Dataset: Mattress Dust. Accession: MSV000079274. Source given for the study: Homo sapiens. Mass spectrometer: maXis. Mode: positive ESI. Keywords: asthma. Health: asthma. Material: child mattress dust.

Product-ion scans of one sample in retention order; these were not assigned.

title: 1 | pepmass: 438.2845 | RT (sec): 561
mz 438.2870 ab 100
mz 177.1075 ab 19

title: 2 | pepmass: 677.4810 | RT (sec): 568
mz 677.4808 ab 100
mz 177.1066 ab 1

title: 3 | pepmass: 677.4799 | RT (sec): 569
mz 677.4811 ab 100
mz 677.2264 ab 1

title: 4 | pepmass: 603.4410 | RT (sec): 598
mz 603.4413 ab 100
mz 133.0829 ab 6

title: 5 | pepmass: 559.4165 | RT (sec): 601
mz 559.4162 ab 100

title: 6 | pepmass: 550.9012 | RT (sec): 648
mz 173.1525 ab 100

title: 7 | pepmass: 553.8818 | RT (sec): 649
mz 553.8809 ab 100
mz 173.1496 ab 8

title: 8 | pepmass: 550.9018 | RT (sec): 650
mz 369.2589 ab 39
mz 173.1515 ab 100

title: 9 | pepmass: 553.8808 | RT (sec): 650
mz 553.8807 ab 100
mz 173.1507 ab 8

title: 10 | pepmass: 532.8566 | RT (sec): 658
mz 532.8592 ab 100
mz 177.1103 ab 10
mz 144.0729 ab 10

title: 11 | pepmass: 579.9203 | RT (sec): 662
mz 185.1497 ab 44
mz 173.1523 ab 100

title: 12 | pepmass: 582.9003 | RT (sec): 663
mz 582.8989 ab 100
mz 173.1490 ab 6

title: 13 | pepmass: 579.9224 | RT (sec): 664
mz 485.3389 ab 16
mz 445.3017 ab 16
mz 429.2730 ab 19
mz 311.2176 ab 17
mz 231.1915 ab 18
mz 173.1510 ab 100
mz 115.1113 ab 26

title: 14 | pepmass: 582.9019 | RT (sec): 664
mz 582.9003 ab 100
mz 173.1502 ab 6
mz 115.1115 ab 4

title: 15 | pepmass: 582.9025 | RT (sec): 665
mz 582.9009 ab 100
mz 173.1506 ab 7

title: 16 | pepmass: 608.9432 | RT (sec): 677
mz 173.1513 ab 100
mz 115.1116 ab 45

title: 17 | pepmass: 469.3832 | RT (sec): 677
mz 469.3838 ab 100
mz 283.2583 ab 8

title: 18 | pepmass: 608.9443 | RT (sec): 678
mz 445.3204 ab 24
mz 429.2734 ab 25
mz 311.2112 ab 29
mz 231.1931 ab 58
mz 185.1315 ab 37
mz 175.1331 ab 24
mz 173.1507 ab 100
mz 115.1131 ab 32

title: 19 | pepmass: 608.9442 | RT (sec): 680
mz 505.3260 ab 17
mz 445.3145 ab 21
mz 429.2796 ab 23
mz 427.2997 ab 26
mz 387.2693 ab 22
mz 371.2302 ab 23
mz 369.2562 ab 24
mz 231.1907 ab 32
mz 175.1281 ab 26
mz 173.1515 ab 100
mz 117.0909 ab 33
mz 115.1120 ab 66

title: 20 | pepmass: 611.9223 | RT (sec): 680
mz 611.9222 ab 100
mz 173.1516 ab 5

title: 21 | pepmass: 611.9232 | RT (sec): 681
mz 611.9225 ab 100
mz 543.3782 ab 2
mz 429.2763 ab 2
mz 313.2064 ab 2
mz 214.1561 ab 2
mz 174.1534 ab 2
mz 173.1512 ab 5
mz 115.1107 ab 2

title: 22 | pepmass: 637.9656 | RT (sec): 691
mz 485.3410 ab 29
mz 371.2296 ab 41
mz 233.1752 ab 27
mz 231.1951 ab 37
mz 185.1326 ab 31
mz 173.1509 ab 100
mz 117.0889 ab 47

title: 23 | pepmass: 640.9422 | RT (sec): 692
mz 640.9430 ab 100
mz 173.1517 ab 8

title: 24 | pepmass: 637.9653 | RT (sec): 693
mz 485.3347 ab 14
mz 429.2798 ab 17
mz 427.3032 ab 12
mz 371.2332 ab 21
mz 369.2525 ab 13
mz 311.2152 ab 18
mz 232.1991 ab 19
mz 231.1865 ab 26
mz 214.1565 ab 19
mz 185.1380 ab 15
mz 173.1514 ab 100
mz 117.0918 ab 13
mz 115.1110 ab 22

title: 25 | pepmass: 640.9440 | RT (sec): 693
mz 640.9442 ab 100
mz 505.3329 ab 2
mz 429.2807 ab 3
mz 231.1899 ab 3
mz 173.1519 ab 6
mz 115.1095 ab 2

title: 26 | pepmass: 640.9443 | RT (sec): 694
mz 640.9433 ab 100
mz 487.3092 ab 2
mz 427.3091 ab 2
mz 369.2642 ab 2
mz 289.2368 ab 2
mz 185.1337 ab 2
mz 174.1528 ab 2
mz 173.1521 ab 12
mz 117.0909 ab 2
mz 115.1119 ab 2

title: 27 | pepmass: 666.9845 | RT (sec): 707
mz 429.2737 ab 31
mz 371.2386 ab 25
mz 311.2177 ab 34
mz 231.1927 ab 52
mz 173.1508 ab 100
mz 117.0908 ab 31
mz 115.1101 ab 44

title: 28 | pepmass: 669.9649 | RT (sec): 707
mz 669.9616 ab 100
mz 429.2805 ab 5
mz 387.2688 ab 4
mz 173.1537 ab 11

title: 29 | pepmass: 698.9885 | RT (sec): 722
mz 698.9872 ab 100
mz 214.1543 ab 4
mz 185.1283 ab 5
mz 173.1525 ab 9

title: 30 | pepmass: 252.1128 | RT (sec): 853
mz 252.1126 ab 76
mz 212.0825 ab 6
mz 202.1198 ab 2
mz 194.0709 ab 4
mz 188.1056 ab 3
mz 184.0491 ab 12
mz 178.1520 ab 2
mz 177.1461 ab 15
mz 176.1414 ab 100
mz 174.1243 ab 3
mz 166.0398 ab 2
mz 162.0881 ab 5
mz 161.1155 ab 2
mz 160.1102 ab 17
mz 159.1013 ab 6
mz 158.0945 ab 15
mz 148.1097 ab 6
mz 147.0994 ab 3
mz 146.0942 ab 21
mz 145.0868 ab 8
mz 144.0799 ab 6
mz 143.0719 ab 8
mz 135.0787 ab 3
mz 134.0954 ab 22
mz 133.0882 ab 12
mz 132.0798 ab 12
mz 131.0709 ab 4
mz 130.0656 ab 6
mz 120.0829 ab 3
mz 119.0820 ab 4
mz 118.0682 ab 5
mz 117.0674 ab 4
mz 115.0536 ab 2
mz 108.0820 ab 3
mz 105.0692 ab 3
mz 103.0519 ab 2
